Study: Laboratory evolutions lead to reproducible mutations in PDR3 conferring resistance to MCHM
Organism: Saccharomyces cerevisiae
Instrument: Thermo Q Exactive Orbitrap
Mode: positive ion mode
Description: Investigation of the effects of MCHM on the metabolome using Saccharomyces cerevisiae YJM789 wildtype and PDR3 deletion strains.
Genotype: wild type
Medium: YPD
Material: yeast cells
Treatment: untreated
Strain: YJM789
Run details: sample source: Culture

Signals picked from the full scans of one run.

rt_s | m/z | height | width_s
279 | 400.218 | 6.8e4 | 9
280 | 492.280 | 7.1e4 | 26
281 | 340.197 | 7.8e4 | 32
281 | 406.353 | 7.5e4 | 15
281 | 211.133 | 6.1e4 | 14
282 | 64.018 | 7.8e4 | 7
283 | 84.058 | 2.6e5 | 4
283 | 460.290 | 7.1e4 | 22
283 | 153.139 | 7.1e4 | 6
283 | 338.317 | 6.9e4 | 10
283 | 311.147 | 6.1e4 | 6
283 | 318.228 | 6.1e4 | 13
283 | 356.192 | 6.0e4 | 6
284 | 158.041 | 6.8e4 | 10
284 | 306.243 | 6.6e4 | 14
285 | 162.113 | 7.9e4 | 12
285 | 382.244 | 7.3e4 | 21
285 | 603.466 | 6.3e4 | 13
285 | 392.301 | 6.3e4 | 12
285 | 681.483 | 6.0e4 | 6
285 | 372.238 | 5.9e4 | 8
285 | 364.305 | 7.1e4 | 54
286 | 375.345 | 8.4e4 | 39
286 | 106.040 | 7.5e4 | 5
286 | 167.093 | 6.6e4 | 10
286 | 116.144 | 6.1e4 | 14
287 | 144.988 | 9.5e4 | 11
287 | 334.338 | 6.3e4 | 12
287 | 136.087 | 6.1e4 | 13
287 | 408.296 | 6.0e4 | 6
289 | 245.136 | 7.8e4 | 4
289 | 246.243 | 5.8e4 | 6
289 | 360.202 | 7.6e4 | 48
289 | 113.084 | 7.6e4 | 15
289 | 155.093 | 7.5e4 | 15
289 | 63.045 | 6.9e4 | 10
290 | 120.081 | 8.9e4 | 10
290 | 595.361 | 7.0e4 | 22
290 | 244.227 | 6.7e4 | 5
291 | 121.102 | 5.9e4 | 10
292 | 389.251 | 6.1e4 | 6
294 | 284.295 | 8.1e4 | 53
294 | 539.298 | 7.4e4 | 6
294 | 119.061 | 6.6e4 | 8
294 | 413.194 | 6.3e4 | 10
295 | 404.228 | 7.2e4 | 35
295 | 148.994 | 6.3e4 | 7
295 | 154.098 | 6.0e4 | 4
